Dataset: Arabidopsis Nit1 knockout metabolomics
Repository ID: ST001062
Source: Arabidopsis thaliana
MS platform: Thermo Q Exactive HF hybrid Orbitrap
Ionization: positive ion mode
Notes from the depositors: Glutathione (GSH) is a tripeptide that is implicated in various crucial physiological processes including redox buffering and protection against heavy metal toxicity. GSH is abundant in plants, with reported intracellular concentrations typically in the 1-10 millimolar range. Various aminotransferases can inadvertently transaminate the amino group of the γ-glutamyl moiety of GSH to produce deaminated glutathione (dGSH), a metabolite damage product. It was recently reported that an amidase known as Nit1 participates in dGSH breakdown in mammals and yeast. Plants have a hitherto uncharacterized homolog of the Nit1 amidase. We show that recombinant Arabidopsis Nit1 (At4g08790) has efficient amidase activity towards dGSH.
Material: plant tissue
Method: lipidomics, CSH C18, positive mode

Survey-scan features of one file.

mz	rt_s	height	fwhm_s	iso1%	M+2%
383.331	579	4.0e5	3	37	-
214.071	580	3.3e5	9	-	-
687.606	580	3.8e5	3	52	-
891.685	581	3.6e5	4	-	-
135.084	581	3.2e5	14	-	-
214.080	582	1.9e6	16	-	-
214.074	582	7.6e5	14	-	-
198.177	582	3.1e5	10	-	-
875.711	583	3.7e6	4	57	17
1001.823	583	3.2e5	4	-	-
130.162	584	4.0e5	4	-	-
994.860	584	8.2e5	6	87	-
409.383	584	6.3e5	7	-	-
704.636	584	5.7e5	3	42	-
917.701	584	4.6e5	6	66	36
922.788	585	1.3e6	4	64	34
999.816	585	7.9e5	4	75	-
927.743	585	5.8e5	6	-	-
167.034	585	5.2e5	4	-	-
709.591	585	4.7e5	2	41	-
1041.826	585	4.0e5	11	103	33
731.654	585	3.7e5	2	41	-
1036.870	585	3.2e5	11	96	22
928.745	586	3.8e5	4	-	-
214.146	588	3.6e5	17	-	-
971.783	589	5.6e5	3	67	25
966.828	590	4.8e5	5	81	15
682.651	590	1.1e6	6	50	-
135.084	592	3.7e5	19	-	-
687.607	592	7.4e5	4	46	-
817.684	593	7.0e5	4	-	-
411.786	593	3.3e5	5	69	-
812.729	594	9.6e5	4	69	18
545.509	594	5.9e5	4	-	-
818.688	594	3.6e5	4	20	-
695.575	595	4.5e5	5	55	13
279.174	595	4.2e5	20	-	-
1142.370	595	1.3e6	3	107	95
690.620	595	3.7e5	3	46	-
214.033	596	3.8e5	23	-	-
130.161	596	5.2e5	7	-	-
709.591	596	5.1e5	4	55	-
579.294	599	5.2e5	23	38	-
774.713	601	4.3e5	4	74	-
477.446	601	3.2e5	4	-	-
545.509	601	2.4e6	4	48	9
817.685	601	8.5e5	4	65	23
812.729	601	3.2e5	3	-	-
150.027	602	3.2e6	6	-	-
214.071	602	3.5e5	5	-	-
872.772	603	3.8e6	5	58	21
877.727	604	2.4e6	5	62	-
846.756	604	8.1e5	4	65	-
851.711	604	5.5e5	4	54	-
214.035	604	3.3e5	3	-	-
834.714	605	1.5e6	4	55	19
879.734	605	4.3e5	5	16	-
839.669	605	4.2e5	3	62	12
898.787	605	3.1e6	5	69	21
903.743	605	1.7e6	4	71	17
214.109	606	4.6e5	17	-	-
678.620	606	3.8e5	4	61	-
383.368	606	3.7e5	4	-	-
1014.829	607	1.7e6	5	75	27
683.575	607	5.3e5	4	54	-
747.609	607	3.6e5	5	58	-
1019.785	608	1.3e6	5	69	30
1022.892	608	4.7e5	5	86	43
1027.847	609	5.4e5	5	86	30
150.027	609	3.4e6	8	-	-
924.803	609	6.7e5	5	71	23
929.758	610	4.0e5	5	64	-
686.646	612	2.5e6	4	46	12
756.724	612	3.6e5	3	69	-
691.601	613	5.7e5	3	43	-
425.802	614	3.3e5	6	-	-
130.161	614	4.5e5	11	-	-
214.071	615	4.1e5	8	-	-
994.860	616	1.1e6	5	-	-
999.816	616	9.2e5	5	76	30
163.133	616	1.9e6	67	-	-
995.865	617	8.6e5	5	44	15
279.174	617	3.5e5	7	-	-
713.565	618	4.2e5	5	-	-
845.716	619	1.6e6	4	58	-
397.384	619	2.8e6	4	30	6
214.148	619	4.1e5	9	-	-
840.761	620	3.2e6	4	60	22
545.509	620	2.1e6	4	43	-
1000.852	620	7.4e5	4	68	31
135.084	620	3.8e5	13	-	-
395.368	620	6.4e5	4	30	-
150.027	621	3.7e6	20	-	-
409.383	621	6.8e5	4	27	-
964.813	621	3.8e5	3	65	-
149.030	621	3.4e5	4	-	-
711.607	621	5.9e5	4	52	-
706.651	622	3.1e5	3	46	-
212.075	623	4.3e5	139	-	-
308.208	623	3.4e5	31	-	-
149.031	623	3.1e5	3	-	-
214.034	624	3.9e5	4	-	-
848.772	624	9.1e5	4	74	24
135.084	624	3.8e5	20	-	-
214.071	625	3.5e5	3	-	-
477.446	625	1.2e6	4	36	-
755.669	625	8.3e5	3	53	10
750.713	625	6.7e5	4	72	-
875.790	625	6.3e5	4	-	-
853.727	625	6.2e5	3	52	-
880.746	625	4.4e5	4	33	-
195.158	625	3.3e5	43	-	-
874.787	627	1.3e6	4	-	-
879.743	627	6.9e5	4	-	-
900.803	627	1.1e6	6	70	25
905.759	627	8.2e5	5	59	20
167.034	627	5.8e5	14	-	-
163.133	630	1.8e6	20	-	-
214.145	631	3.6e5	7	-	-
383.368	633	3.3e5	4	19	-
209.081	633	1.5e6	6	15	-
191.071	633	1.3e6	2	14	-
317.115	633	9.3e5	38	21	-
685.591	633	7.5e5	4	53	-
579.294	633	5.8e5	16	29	-
371.241	633	4.1e5	9	-	-
699.606	633	3.3e5	2	38	-
926.818	635	4.3e5	4	63	-
790.745	637	1.2e6	3	61	19
795.701	637	5.8e5	4	78	-
214.074	637	6.3e5	18	-	-
816.761	637	6.1e5	3	58	38
150.027	638	3.8e6	7	4	-
214.102	638	1.6e6	102	-	-
409.384	638	6.2e5	4	31	-
214.109	638	4.8e5	14	-	-
279.174	638	4.6e5	13	-	-
821.715	639	3.1e5	4	68	-
749.624	639	3.7e5	4	70	-
844.783	640	7.3e5	4	-	-
1028.850	640	6.1e5	4	54	-
842.777	641	3.2e6	4	64	-
1022.892	641	1.2e6	4	81	-
847.732	641	1.9e6	4	59	20
1027.847	641	1.0e6	4	-	-
130.161	641	5.5e5	6	-	-
279.145	641	4.7e5	30	-	-
714.677	641	4.6e5	3	35	-
701.614	643	3.8e5	4	-	-
397.384	643	3.3e6	4	32	-
694.651	643	2.7e6	4	48	14
562.536	643	5.8e5	4	47	-
699.607	644	2.7e6	5	56	-
795.701	644	2.5e6	3	54	13
790.744	644	4.2e5	3	42	-
992.845	645	2.6e6	10	78	31
880.792	645	2.5e6	3	68	22
997.800	645	2.0e6	7	78	27
380.280	645	9.3e5	104	-	-
885.748	645	7.9e5	3	70	-
747.609	645	7.0e5	7	60	-
279.174	645	5.7e5	21	-	-
352.249	645	5.3e5	98	33	-
338.342	645	4.6e5	67	34	-
824.772	645	3.6e5	4	-	-
811.675	645	3.3e5	3	44	-
850.787	646	3.4e5	4	67	-
902.819	648	6.5e5	6	58	-
907.773	648	4.1e5	5	53	-
877.805	648	3.1e5	5	24	-
876.803	649	4.5e5	5	-	-
149.030	650	3.4e5	20	-	-
691.419	650	3.4e5	11	-	-
214.146	650	3.7e5	7	-	-
214.033	653	4.0e5	14	-	-
130.161	654	5.5e5	13	-	-
150.027	655	3.5e6	5	-	-
978.865	656	1.2e6	4	68	-
983.821	656	5.2e5	4	57	45
214.074	657	6.7e5	46	-	-
214.148	657	4.2e5	10	-	-
129.102	657	5.7e5	55	-	-
868.829	658	6.9e5	3	-	-
939.913	658	5.6e5	3	87	24
980.869	658	4.6e5	5	57	-
213.233	658	3.1e5	7	-	-
150.027	658	3.6e6	3	-	-
890.763	658	5.2e5	5	59	29
873.783	658	3.3e5	3	-	-
830.777	659	7.7e5	4	73	-
214.145	659	3.4e5	3	-	-
835.732	660	3.1e5	4	-	-
844.792	663	1.2e6	3	64	23
849.747	663	6.9e5	3	57	21
562.536	663	6.3e5	3	47	-
369.352	663	4.5e5	3	18	-
395.368	663	4.4e5	3	21	-
839.706	663	4.2e5	4	58	-
463.431	663	3.8e5	3	-	-
135.084	663	3.5e5	2	-	-
909.828	666	3.5e5	4	-	-
225.210	667	3.2e5	11	-	-
908.823	668	5.6e5	4	-	-
131.163	669	2.8e6	22	-	-
285.258	669	4.3e5	4	-	-
327.305	669	6.2e5	4	30	-
214.071	669	3.6e5	12	-	-
214.032	669	3.6e5	9	-	-
823.732	670	2.3e6	4	63	23
1025.831	670	2.1e6	7	82	30
747.609	670	1.2e6	4	61	20
562.536	670	8.6e5	4	50	-
949.857	670	6.1e5	3	33	-
948.854	670	5.8e5	4	-	-
1047.891	670	4.6e5	4	52	17
1090.954	670	4.3e5	4	108	-
852.803	670	4.1e5	3	64	-
663.454	670	3.5e5	4	25	-
1000.849	671	5.4e5	4	75	30
142.004	672	4.0e5	5	-	-
130.161	673	5.9e5	18	-	-
191.071	673	1.4e6	3	-	-
206.894	673	3.3e5	13	-	-
209.081	674	1.8e6	10	-	-
214.147	675	4.3e5	19	-	-
214.106	676	6.5e5	28	-	-
214.071	676	3.5e5	9	-	-
214.031	676	3.5e5	11	-	-
218.085	676	3.1e5	2	-	-
492.405	676	5.1e5	27	-	-
727.638	677	2.8e6	4	56	14
135.084	677	3.3e5	6	-	-
910.838	677	3.3e5	3	59	-
198.177	677	3.2e5	5	-	-
1006.896	678	4.7e5	4	87	38
150.027	678	3.7e6	2	-	-
226.952	680	1.1e6	155	-	-
323.197	680	8.1e5	33	-	-
338.233	680	5.0e5	82	-	-
303.147	680	4.0e5	18	-	-
369.352	680	3.9e5	5	-	-
149.017	680	3.6e5	15	-	-
149.032	681	3.3e5	3	-	-
121.029	682	3.6e5	98	-	-
150.027	682	3.9e6	5	-	-
898.838	682	4.1e5	5	81	-
858.808	683	7.4e5	4	71	34
863.762	683	3.5e5	4	51	-
216.923	684	1.1e6	139	-	-
910.838	684	5.8e5	4	91	27
579.294	685	4.9e5	13	-	-
130.161	685	6.1e5	3	-	-
167.034	686	5.9e5	12	7	-
211.194	686	4.1e5	18	-	-
371.241	686	3.6e5	15	-	-
545.509	686	1.1e6	4	54	-
846.807	686	8.9e5	4	62	20
851.763	686	6.4e5	3	68	23
265.144	686	3.7e5	29	-	-
435.322	686	3.4e5	11	-	-
214.953	689	3.2e5	5	-	-
214.034	689	4.1e5	16	-	-
976.886	689	7.3e5	4	68	27
218.920	689	3.9e5	136	-	-
236.072	690	2.0e6	105	12	7
149.019	690	7.4e5	6	-	-
279.145	690	5.2e5	27	-	-
279.141	691	5.4e5	166	-	-
279.174	692	4.6e5	24	-	-
214.109	692	5.6e5	14	-	-
279.178	692	5.3e5	138	-	-
545.509	692	1.2e6	4	43	-
187.058	693	9.4e5	142	9	-
851.762	693	3.2e5	3	-	-
149.031	693	3.2e5	4	-	-
214.148	694	4.1e5	9	-	-
214.071	694	4.0e5	6	-	-
214.954	695	3.3e5	4	-	-
135.084	695	3.3e5	15	-	-
213.231	695	3.3e5	3	-	-
130.161	695	4.7e5	9	-	-
214.034	695	4.1e5	6	-	-
163.133	696	1.9e6	37	-	-
214.102	696	1.5e6	8	-	-
1058.999	697	4.4e5	4	66	40
367.268	698	1.1e6	105	-	-
479.393	698	8.8e5	3	-	-
230.140	698	3.2e5	12	-	-
707.672	699	2.3e6	5	-	-
313.289	699	1.5e6	4	21	-
205.196	699	1.4e6	4	-	-
301.289	699	1.1e6	6	-	-
745.628	699	1.0e6	6	70	-
271.242	699	6.9e5	4	-	-
145.101	699	6.8e5	5	-	-
447.348	699	5.1e5	10	-	-
159.117	699	5.1e5	4	-	-
249.258	699	4.6e5	3	-	-
259.242	700	2.1e6	4	-	-
229.195	700	1.9e6	4	-	-
217.195	700	1.9e6	4	-	-
273.258	700	1.7e6	4	-	-
725.777	700	1.5e6	4	-	-
378.178	700	1.4e6	5	-	-
370.333	700	2.1e6	4	-	-
247.242	700	1.4e6	4	-	-
245.227	700	9.9e5	4	-	-
261.258	700	8.6e5	6	-	-
186.063	700	3.4e5	3	-	-
257.227	700	3.4e6	4	-	-
181.176	700	2.5e6	4	12	-
386.378	700	2.4e6	4	-	-
189.164	700	2.2e6	4	-	-
181.422	700	2.2e6	4	-	-
215.180	700	1.9e6	4	14	-
244.214	700	1.6e6	4	-	-
708.674	700	1.4e6	4	-	-
285.258	700	1.4e6	4	-	-
133.101	700	1.3e6	4	-	-
181.427	700	1.3e6	4	-	-
163.148	700	1.1e6	4	-	-
201.164	700	1.0e6	3	-	-
299.274	700	9.0e5	4	-	-
162.136	700	7.6e5	5	-	-
751.709	701	1.0e6	3	-	-
304.212	701	9.6e5	3	-	-
241.195	701	7.0e5	4	-	-
190.167	701	6.4e5	2	-	-
187.148	701	4.7e5	4	-	-
203.180	702	3.2e6	4	20	-
149.133	702	2.9e6	4	8	-
287.274	702	2.6e6	4	18	-
219.211	702	2.5e6	4	-	-
233.227	702	2.1e6	4	-	-
371.311	702	1.9e6	4	-	-
367.409	702	1.8e6	4	-	-
728.712	702	1.6e6	4	-	-
360.832	702	1.5e6	5	-	-
1079.026	702	1.2e6	5	-	-
193.195	702	9.9e5	2	-	-
737.696	702	9.6e5	5	-	-
258.230	702	7.6e5	5	-	-
179.180	702	7.5e5	4	-	-
220.215	702	6.8e5	3	-	-
176.152	702	6.6e5	5	-	-
367.337	702	6.4e5	4	-	-
177.164	702	5.9e5	2	-	-
131.086	702	5.5e5	5	-	-
125.735	702	3.1e5	4	-	-
752.727	703	5.0e5	6	-	-
746.631	703	4.8e5	3	-	-
214.102	703	1.1e6	3	-	-
886.839	704	1.5e6	2	63	-
279.145	704	6.4e5	5	-	-
214.033	706	4.0e5	7	-	-
978.904	707	5.7e5	4	83	41
131.163	707	2.9e6	4	-	-
170.097	707	3.2e5	24	-	-
317.115	708	7.0e5	15	20	-
135.084	708	3.5e5	9	-	-
237.076	708	3.1e5	3	-	-
216.923	708	8.5e5	15	-	-
226.952	708	7.5e5	16	-	-
545.509	708	6.7e5	3	36	-
874.839	708	4.9e5	3	62	-
383.368	708	4.3e5	3	-	-
130.162	709	4.3e5	2	-	-
913.820	710	3.7e5	3	53	-
908.866	710	8.6e5	3	57	-
731.668	710	3.2e5	3	-	-
135.084	712	4.2e5	5	-	-
142.004	713	3.4e5	14	-	-
324.217	714	9.4e5	18	-	-
579.294	714	6.3e5	2	-	-
981.780	714	5.9e5	2	-	-
371.241	714	4.2e5	19	-	-
980.779	714	3.1e5	2	-	-
214.146	715	4.4e5	4	-	-
1127.063	716	1.7e6	2	85	38
214.031	716	3.1e5	6	-	-
131.163	718	3.2e6	10	-	-
369.352	718	1.6e6	4	26	-
914.870	718	1.6e6	2	71	35
752.728	718	4.0e5	2	-	-
919.824	718	3.9e5	2	62	-
954.901	718	7.3e5	3	70	-
149.017	718	4.7e5	12	-	-
608.671	718	3.6e5	3	48	-
1017.789	719	5.2e5	2	191	-
213.231	719	3.1e5	3	-	-
435.322	720	3.2e5	5	-	-
545.509	720	3.6e5	3	48	-
192.074	720	3.4e5	7	-	-
214.071	721	3.7e5	7	-	-
1054.799	721	1.5e6	2	164	-
1054.298	721	7.0e5	2	-	-
214.109	721	5.4e5	12	-	-
149.030	722	4.0e5	4	-	-
1025.814	722	5.9e5	1	88	-
1024.816	722	4.9e5	1	-	-
